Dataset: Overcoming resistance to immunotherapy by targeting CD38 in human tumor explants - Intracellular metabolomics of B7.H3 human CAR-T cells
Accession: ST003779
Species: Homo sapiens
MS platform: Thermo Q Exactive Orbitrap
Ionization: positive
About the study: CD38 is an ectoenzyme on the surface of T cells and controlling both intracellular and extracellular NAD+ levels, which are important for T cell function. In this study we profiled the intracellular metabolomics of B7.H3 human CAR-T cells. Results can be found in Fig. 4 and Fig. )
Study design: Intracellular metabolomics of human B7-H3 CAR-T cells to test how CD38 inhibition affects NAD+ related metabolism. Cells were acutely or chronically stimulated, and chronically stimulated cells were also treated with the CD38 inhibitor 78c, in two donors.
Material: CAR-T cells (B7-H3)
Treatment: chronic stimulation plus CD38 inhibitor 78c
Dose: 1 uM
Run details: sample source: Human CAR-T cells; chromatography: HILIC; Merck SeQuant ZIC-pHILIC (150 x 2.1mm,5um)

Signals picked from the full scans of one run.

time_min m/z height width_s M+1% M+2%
0.12 119.082 1.2e6 6 - -
0.14 126.103 2.4e6 5 - -
0.14 170.093 2.4e6 5 - -
0.14 102.066 2.3e6 5 - -
0.14 156.077 2.3e6 5 - -
0.14 87.092 2.3e6 4 - -
0.14 152.082 2.2e6 5 - -
0.14 179.093 2.2e6 5 - -
0.14 167.093 2.1e6 5 - -
0.14 127.087 2.1e6 5 - -
0.14 193.109 2.0e6 5 - -
0.14 99.055 2.0e6 5 - -
0.14 87.055 2.0e6 5 - -
0.14 163.098 1.9e6 5 9 -
0.14 169.109 1.9e6 5 - -
0.14 142.098 1.8e6 5 - -
0.14 131.082 1.8e6 5 - -
0.14 89.071 1.8e6 5 - -
0.14 116.082 1.8e6 5 - -
0.14 141.077 1.8e6 5 - -
0.14 114.066 1.7e6 5 - -
0.14 181.109 1.7e6 5 - -
0.14 139.098 1.7e6 5 - -
0.14 168.113 1.7e6 5 - -
0.14 130.098 1.7e6 5 - -
0.14 138.066 1.7e6 5 - -
0.14 111.092 1.7e6 5 - -
0.14 144.113 1.6e6 5 - -
0.14 158.093 1.6e6 5 - -
0.14 101.107 1.5e6 7 - -
0.14 138.103 1.5e6 5 - -
0.14 197.104 1.4e6 5 - -
0.14 144.077 1.4e6 5 - -
0.14 165.114 1.3e6 5 - -
0.14 99.092 1.3e6 5 - -
0.14 184.108 1.2e6 5 - -
0.14 95.061 1.2e6 5 - -
0.14 86.060 1.2e6 5 - -
0.14 150.103 1.2e6 5 - -
0.14 153.077 1.2e6 5 - -
0.14 129.102 1.2e6 5 - -
0.14 165.077 1.1e6 5 - -
0.14 183.088 1.1e6 5 - -
0.14 84.056 1.1e6 5 - -
0.14 153.114 1.1e6 5 - -
0.14 208.120 1.1e6 5 - -
0.14 209.104 1.1e6 5 - -
0.14 156.113 1.1e6 5 - -
0.14 142.061 1.1e6 5 - -
0.14 194.104 1.1e6 5 - -
0.14 164.093 1.1e6 5 - -
0.14 168.077 1.1e6 5 - -
0.14 143.082 1.0e6 5 - -
0.14 220.120 1.0e6 5 - -
0.14 182.093 9.9e5 5 - -
0.14 177.114 9.7e5 5 - -
0.14 117.102 9.6e5 5 - -
0.14 183.124 9.5e5 5 - -
0.14 178.109 9.4e5 5 - -
0.14 195.088 9.4e5 5 - -
0.14 123.067 9.3e5 5 - -
0.14 195.124 9.1e5 5 - -
0.14 129.066 9.0e5 5 - -
0.14 211.119 8.9e5 6 - -
0.14 75.055 8.7e5 5 - -
0.14 164.082 8.6e5 5 - -
0.14 191.093 8.6e5 5 - -
0.14 141.066 8.4e5 5 - -
0.14 100.087 8.4e5 6 - -
0.14 139.087 8.3e5 5 - -
0.14 185.104 8.3e5 6 - -
0.14 128.118 8.3e5 4 - -
0.14 206.104 8.2e5 5 - -
0.14 130.061 8.1e5 5 - -
0.14 205.109 7.4e5 5 - -
0.14 199.119 7.2e5 5 - -
0.14 176.093 7.2e5 5 - -
0.14 223.119 7.0e5 6 - -
0.14 192.125 7.0e5 5 - -
0.14 202.109 6.9e5 5 - -
0.14 232.120 6.8e5 5 - -
0.14 100.051 6.8e5 5 - -
0.14 236.115 6.7e5 7 - -
0.14 155.082 6.5e5 5 - -
0.14 218.104 6.5e5 5 - -
0.14 178.098 6.4e5 5 - -
0.14 180.113 6.2e5 5 - -
0.14 109.076 6.1e5 5 - -
0.14 222.135 6.1e5 7 - -
0.14 141.102 6.0e5 5 - -
0.14 157.097 5.9e5 5 - -
0.14 196.120 5.7e5 6 - -
0.14 217.120 5.7e5 5 - -
0.14 127.050 5.6e5 5 - -
0.14 204.125 5.6e5 5 - -
0.14 172.072 5.6e5 5 - -
0.14 234.135 5.6e5 5 - -
0.14 170.129 5.4e5 5 - -
0.14 196.108 5.4e5 5 - -
0.14 113.107 5.4e5 5 - -
0.14 216.124 5.1e5 5 - -
0.14 186.124 5.0e5 5 - -
0.14 115.050 4.9e5 5 - -
0.14 182.129 4.9e5 5 - -
0.14 169.072 4.8e5 5 - -
0.14 154.061 4.8e5 5 - -
0.14 182.104 4.8e5 7 - -
0.14 167.129 4.7e5 6 - -
0.14 189.114 4.7e5 5 - -
0.14 194.093 4.6e5 5 - -
0.14 152.118 4.5e5 5 - -
0.14 221.104 4.5e5 6 - -
0.14 192.088 4.3e5 5 - -
0.14 124.051 4.3e5 5 - -
0.14 181.072 4.3e5 5 - -
0.14 113.082 4.1e5 6 - -
0.14 248.115 4.1e5 10 - -
0.14 180.077 4.1e5 5 - -
0.14 207.088 4.0e5 5 - -
0.14 166.109 3.9e5 6 - -
0.14 222.099 3.9e5 7 - -
0.14 219.124 3.8e5 5 - -
0.14 114.055 3.8e5 7 - -
0.14 159.113 3.8e5 5 - -
0.14 198.124 3.7e5 5 - -
0.14 246.135 3.7e5 5 - -
0.14 169.097 3.7e5 5 - -
0.14 127.062 3.5e5 5 - -
0.14 100.039 3.5e5 5 - -
0.14 162.103 3.5e5 5 - -
0.14 152.093 3.5e5 5 - -
0.14 115.123 3.4e5 10 - -
0.14 245.115 3.3e5 8 - -
0.14 96.056 3.3e5 6 - -
0.14 191.129 3.2e5 6 - -
0.14 131.118 3.2e5 7 - -
0.14 231.135 3.2e5 5 - -
0.14 252.110 3.1e5 7 - -
0.14 229.120 3.1e5 5 - -
0.14 123.092 3.0e5 5 - -
0.14 221.140 2.9e5 8 - -
0.14 204.088 2.9e5 5 - -
0.14 212.104 2.9e5 6 - -
0.14 214.109 2.8e5 5 - -
0.14 127.098 2.8e5 6 - -
0.14 244.119 2.7e5 5 - -
0.14 84.045 2.6e5 6 - -
0.14 139.050 2.6e5 5 - -
0.14 168.088 2.5e5 6 - -
0.14 230.104 2.5e5 5 - -
0.14 139.123 2.5e5 5 - -
0.14 192.114 2.5e5 8 - -
0.14 166.062 2.4e5 8 - -
0.14 141.114 2.3e5 8 - -
0.14 217.109 2.3e5 6 - -
0.34 128.118 3.9e5 13 - -
0.38 103.087 2.0e6 7 - -
0.38 119.082 7.8e5 10 - -
0.74 87.092 7.2e5 5 - -
0.74 128.118 6.2e5 6 - -
0.88 117.066 6.6e5 6 - -
0.88 102.066 6.3e5 6 - -
0.88 116.082 4.7e5 5 - -
0.96 155.093 2.2e6 5 - -
0.96 179.093 2.2e6 5 - -
0.96 113.071 2.2e6 5 - -
0.96 145.097 2.1e6 5 - -
0.96 128.082 2.1e6 5 - -
0.96 117.066 2.0e6 5 - -
0.96 167.093 1.9e6 5 - -
0.96 115.087 1.9e6 5 - -
0.96 193.109 1.9e6 5 - -
0.96 170.093 1.9e6 5 - -
0.96 156.077 1.9e6 5 - -
0.96 126.103 1.7e6 5 - -
0.96 169.109 1.6e6 5 - -
0.96 181.109 1.6e6 5 - -
0.96 141.077 1.6e6 5 - -
0.96 127.087 1.5e6 5 - -
0.96 102.066 1.5e6 5 - -
0.96 139.098 1.5e6 5 - -
0.96 99.055 1.5e6 5 - -
0.96 168.113 1.4e6 5 - -
0.96 87.092 1.4e6 5 - -
0.96 142.098 1.3e6 5 - -
0.96 197.104 1.3e6 5 - -
0.96 138.103 1.3e6 5 - -
0.96 165.114 1.3e6 5 10 -
0.96 131.082 1.3e6 5 - -
0.96 114.066 1.3e6 5 - -
0.96 116.082 1.3e6 5 - -
0.96 144.113 1.2e6 5 - -
0.96 111.092 1.2e6 5 - -
0.96 130.098 1.2e6 5 - -
0.96 153.077 1.1e6 5 - -
0.96 87.055 1.1e6 5 - -
0.96 220.120 1.1e6 5 - -
0.96 158.093 1.1e6 5 - -
0.96 194.104 1.1e6 5 - -
0.96 89.071 1.1e6 5 - -
0.96 206.104 1.0e6 5 - -
0.96 184.108 1.0e6 5 - -
0.96 144.077 1.0e6 5 - -
0.96 208.120 9.9e5 5 - -
0.96 178.109 9.7e5 5 - -
0.96 209.104 9.7e5 5 - -
0.96 183.088 9.7e5 5 - -
0.96 195.088 9.6e5 5 - -
0.96 153.114 9.1e5 5 - -
0.96 123.067 8.9e5 5 - -
0.96 143.082 8.8e5 5 - -
0.96 182.093 8.6e5 5 - -
0.96 195.124 8.5e5 5 - -
0.96 142.061 8.4e5 5 - -
0.96 211.119 8.2e5 5 - -
0.96 99.092 7.9e5 5 - -
0.96 183.124 7.8e5 5 - -
0.96 129.066 7.6e5 5 - -
0.96 84.056 7.5e5 5 - -
0.96 129.102 7.3e5 5 - -
0.96 156.113 6.9e5 5 - -
0.96 217.120 6.5e5 5 - -
0.96 232.120 6.5e5 5 - -
0.96 223.119 6.5e5 5 - -
0.96 185.104 6.3e5 6 - -
0.96 236.115 6.2e5 5 - -
0.96 180.113 6.2e5 5 - -
0.96 218.104 6.0e5 5 - -
0.96 222.135 5.8e5 6 - -
0.96 234.135 5.8e5 6 - -
0.96 192.125 5.7e5 5 - -
0.96 224.115 5.6e5 10 - -
0.96 130.061 5.5e5 5 - -
0.96 204.125 5.4e5 5 - -
0.96 75.055 5.4e5 6 - -
0.96 196.120 5.3e5 10 - -
0.96 100.087 5.3e5 6 - -
0.96 100.051 5.3e5 5 - -
0.96 155.082 5.1e5 5 - -
0.96 247.130 5.0e5 6 - -
0.96 233.115 5.0e5 5 - -
0.96 196.108 4.9e5 5 - -
0.96 221.104 4.9e5 5 - -
0.96 128.118 4.7e5 11 - -
0.96 222.099 4.7e5 7 - -
0.96 182.104 4.7e5 6 - -
0.96 108.056 4.6e5 17 - -
0.96 141.102 4.6e5 5 - -
0.96 127.050 4.5e5 5 - -
0.96 194.093 4.3e5 5 - -
0.96 181.072 4.2e5 5 - -
0.96 169.072 4.2e5 5 - -
0.96 210.099 4.2e5 5 - -
0.96 124.051 4.2e5 5 - -
0.96 182.129 4.2e5 7 - -
0.96 114.103 4.1e5 8 - -
0.96 172.072 4.1e5 5 - -
0.96 246.135 4.1e5 5 - -
0.96 115.050 4.1e5 5 - -
0.96 157.097 4.1e5 5 - -
0.96 219.124 4.0e5 5 - -
0.96 99.067 4.0e5 7 - -
0.96 186.124 4.0e5 6 - -
0.96 113.082 3.9e5 5 - -
0.96 259.130 3.7e5 6 - -
0.96 167.129 3.7e5 11 - -
0.96 207.088 3.6e5 5 - -
0.96 198.124 3.6e5 5 - -
0.96 170.129 3.6e5 5 - -
0.96 209.140 3.5e5 8 - -
0.96 198.088 3.5e5 10 - -
0.96 166.109 3.3e5 5 - -
0.96 231.136 3.3e5 7 - -
0.96 152.093 3.2e5 10 - -
0.96 234.099 3.1e5 10 - -
0.96 229.120 3.0e5 5 - -
0.96 152.119 3.0e5 5 - -
0.96 159.113 3.0e5 6 - -
0.96 100.039 2.9e5 5 - -
0.96 114.055 2.9e5 6 - -
0.96 244.119 2.9e5 5 - -
0.96 212.103 2.9e5 10 - -
0.96 169.098 2.8e5 5 - -
0.96 127.098 2.8e5 7 - -
0.96 191.129 2.7e5 5 - -
0.96 208.109 2.6e5 5 - -
0.96 192.113 2.5e5 10 - -
0.96 221.140 2.5e5 8 - -
0.96 218.140 2.4e5 10 - -
0.96 168.088 2.4e5 5 - -
0.96 127.062 2.4e5 25 - -
1.09 151.098 2.3e6 6 - -
1.09 154.098 1.9e6 5 - -
1.09 179.093 1.7e6 6 10 -
1.09 193.109 1.5e6 5 - -
1.09 167.093 1.4e6 5 - -
1.09 145.097 1.3e6 5 - -
1.09 170.093 1.3e6 5 - -
1.09 155.093 1.3e6 5 - -
1.09 181.109 1.2e6 5 - -
1.09 156.077 1.2e6 5 - -
1.09 169.109 1.1e6 5 - -
1.09 141.077 1.0e6 5 - -
1.09 139.098 1.0e6 5 - -
1.09 115.087 1.0e6 5 - -
1.09 123.067 1.0e6 5 - -
1.09 144.113 1.0e6 5 - -
1.09 165.077 9.9e5 7 - -
1.09 168.113 9.9e5 5 - -
1.09 117.066 9.8e5 5 - -
1.09 220.120 9.7e5 5 - -
1.09 175.098 9.4e5 6 - -
1.09 102.066 9.2e5 5 - -
1.09 194.104 9.2e5 5 - -
1.09 208.120 9.2e5 5 - -
1.09 150.103 8.5e5 6 - -
1.09 206.104 8.3e5 5 - -
1.09 197.104 8.2e5 5 - -
1.09 116.082 7.8e5 5 - -
1.09 217.120 7.6e5 5 - -
1.09 191.093 7.6e5 7 - -
1.09 177.114 7.6e5 7 - -
1.09 164.093 7.5e5 7 - -
1.09 202.109 7.5e5 6 - -
1.09 142.098 7.4e5 5 - -
1.09 130.098 7.4e5 5 - -
1.09 178.109 7.2e5 5 - -
1.09 164.082 7.0e5 7 - -
1.09 87.092 7.0e5 6 - -
1.09 182.093 6.8e5 5 - -
1.09 131.082 6.8e5 5 - -
1.09 205.109 6.7e5 5 - -
1.09 148.087 6.7e5 12 - -
1.09 209.104 6.3e5 5 - -
1.09 176.093 6.3e5 5 - -
1.09 183.088 6.2e5 5 - -
1.09 184.108 6.1e5 5 - -
1.09 158.093 5.9e5 5 - -
1.09 232.120 5.8e5 5 - -
1.09 211.119 5.8e5 5 - -
1.09 195.088 5.7e5 5 - -
1.09 183.124 5.7e5 5 - -
1.09 195.125 5.5e5 5 - -
1.09 153.114 5.5e5 6 - -
1.09 142.061 5.4e5 6 - -
1.09 177.077 5.3e5 8 - -
1.09 189.114 5.3e5 7 - -
1.09 218.104 5.2e5 5 - -
1.09 161.082 5.1e5 7 - -
1.09 223.119 5.1e5 5 - -
1.09 178.098 4.8e5 6 - -
1.09 234.135 4.8e5 5 - -
1.09 144.077 4.6e5 6 - -
1.09 172.108 4.5e5 6 - -
1.09 222.135 4.5e5 5 - -
1.09 129.102 4.4e5 5 - -
1.09 192.125 4.4e5 5 - -
1.09 89.071 4.3e5 5 - -
1.09 236.114 4.3e5 5 - -
1.09 99.092 4.3e5 6 - -
1.09 216.125 4.3e5 6 - -
1.09 156.113 4.2e5 5 - -
1.09 204.125 4.2e5 5 - -
1.09 221.104 4.1e5 5 - -
1.09 233.115 3.9e5 6 - -
1.09 247.130 3.9e5 6 - -
1.09 185.104 3.8e5 5 - -
1.09 250.130 3.8e5 4 - -
1.09 192.088 3.7e5 7 - -
1.09 259.130 3.7e5 5 - -
1.09 124.051 3.6e5 5 - -
1.09 187.098 3.6e5 7 - -
1.09 219.124 3.5e5 5 - -
1.09 219.099 3.4e5 7 - -
1.09 246.135 3.4e5 6 - -
1.09 210.099 3.4e5 6 - -
1.09 238.130 3.4e5 6 - -
1.09 207.088 3.3e5 5 - -
1.09 245.115 3.3e5 6 - -
1.09 235.131 3.1e5 7 - -
1.09 229.120 3.1e5 5 - -
1.09 248.114 3.0e5 5 - -
1.09 261.146 2.9e5 6 - -
1.09 225.135 2.9e5 6 - -
1.09 221.115 2.9e5 4 - -
1.09 182.104 2.9e5 5 - -
1.09 214.109 2.9e5 6 - -
1.09 273.146 2.9e5 14 - -
1.09 243.136 2.9e5 5 - -
1.09 210.135 2.8e5 5 - -
1.09 199.120 2.8e5 6 - -
1.09 180.077 2.8e5 5 - -
1.09 203.104 2.8e5 5 - -
1.09 114.103 2.8e5 5 - -
1.09 152.093 2.7e5 6 - -
1.09 100.087 2.7e5 6 - -
1.09 181.072 2.7e5 6 - -
1.09 230.104 2.6e5 5 - -
1.09 215.104 2.6e5 5 - -
1.09 204.088 2.6e5 8 - -
